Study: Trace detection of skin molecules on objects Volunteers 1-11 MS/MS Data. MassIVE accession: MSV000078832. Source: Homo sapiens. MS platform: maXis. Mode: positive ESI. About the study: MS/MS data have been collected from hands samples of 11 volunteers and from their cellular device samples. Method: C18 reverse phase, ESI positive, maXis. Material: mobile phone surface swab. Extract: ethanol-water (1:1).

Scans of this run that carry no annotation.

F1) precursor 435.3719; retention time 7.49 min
  89.0616|763
  97.0984|346
  109.1218|307
  133.0968|378
  156.1815|307
  169.1046|582
  187.1435|299
  197.0050|315
  214.0870|440
  220.1148|378
  239.1461|354
  239.1677|354
  249.2653|322
  323.2506|362
  325.2813|354
  367.2887|322
  381.3195|425
  435.3669|999

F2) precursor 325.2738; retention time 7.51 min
  87.9694|60
  93.9513|79
  110.8885|14
  122.0641|139
  145.0625|79
  151.1496|115
  155.1318|77
  180.9887|91
  237.2245|108
  239.0691|89
  285.2743|86
  287.2361|98
  325.2704|999

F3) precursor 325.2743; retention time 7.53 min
  105.0673|36
  147.1156|129
  207.0482|53
  209.8249|112
  241.8821|93
  255.1273|112
  265.2549|107
  266.1465|98
  279.2201|107
  289.1067|59
  302.2209|98
  302.7778|53
  302.9232|112
  304.1741|118
  306.0153|93
  323.2256|112
  323.2507|81
  325.2714|999

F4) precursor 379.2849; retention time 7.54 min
  116.0684|184
  129.0456|145
  155.0700|125
  171.0343|106
  215.1505|192
  243.9434|137
  250.0824|247
  250.9323|149
  254.1562|223
  268.9050|110
  294.0685|157
  299.1619|118
  313.2156|204
  325.8806|114
  342.8116|212
  358.2150|141
  377.2641|200
  379.2831|999

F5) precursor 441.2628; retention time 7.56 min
  83.9681|559
  139.1194|541
  159.1140|440
  187.0891|357
  271.1666|449
  317.1755|385
  321.0837|431
  321.2370|367
  327.1960|339
  362.3411|330
  403.3146|421
  405.3142|367
  421.3376|403
  423.3158|330
  434.2954|357
  439.3297|953
  439.3792|348
  441.2567|999

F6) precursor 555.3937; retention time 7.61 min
  151.1495|819
  220.9356|819
  272.0807|737
  301.1323|819
  388.2281|787
  397.7337|770
  408.2740|885
  415.0776|770
  472.1133|754
  492.7661|836
  539.3677|770
  545.3658|852
  547.9327|721
  552.3176|868
  552.3762|770
  553.0190|999
  553.2416|770
  553.3530|918

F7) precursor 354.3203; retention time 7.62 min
  77.0072|467
  121.1079|367
  136.0609|381
  141.1086|395
  147.1048|338
  234.1102|367
  278.1606|388
  289.2078|316
  290.6844|316
  293.2570|323
  295.2904|338
  310.3118|374
  313.2912|381
  319.3076|352
  331.2993|891
  332.3314|367
  352.3273|417
  354.3153|999

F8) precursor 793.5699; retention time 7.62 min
  101.0954|944
  165.1220|999
  180.1068|944
  195.1473|870
  198.1426|906
  227.1964|925
  301.2049|851
  359.2204|833
  368.2898|870
  494.2995|814
  525.3036|906
  556.1339|814
  563.3472|814
  566.3724|870
  783.9477|906
  790.4630|962
  791.0023|925
  791.4722|814

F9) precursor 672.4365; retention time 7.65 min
  211.1460|128
  230.9197|139
  269.2014|120
  283.2735|300
  295.2526|136
  299.2370|128
  312.9634|142
  330.9549|147
  346.2257|155
  375.2381|133
  415.2477|131
  417.2401|204
  509.3264|117
  520.6368|128
  668.9316|158
  669.4379|207
  670.4349|122
  672.4326|999

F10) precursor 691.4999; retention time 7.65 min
  113.9248|80
  129.0635|82
  227.1273|98
  273.1578|80
  303.1443|82
  305.1595|89
  347.2108|105
  347.2666|87
  350.3047|86
  417.2563|84
  469.7868|87
  598.3632|84
  618.0063|91
  655.2219|125
  660.3943|93
  667.4099|93
  689.4500|109
  691.4952|999

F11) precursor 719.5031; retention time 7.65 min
  243.1577|362
  327.1271|275
  364.8207|335
  393.3076|295
  417.3132|302
  420.2110|396
  453.2395|288
  592.8589|308
  649.4514|315
  664.0333|496
  675.7388|382
  684.8896|349
  685.8997|335
  701.1041|282
  715.9749|429
  716.4608|811
  716.9619|443
  717.4730|999

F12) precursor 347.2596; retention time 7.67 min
  240.1776|999
  274.1518|583
  301.2052|687
  345.2351|458
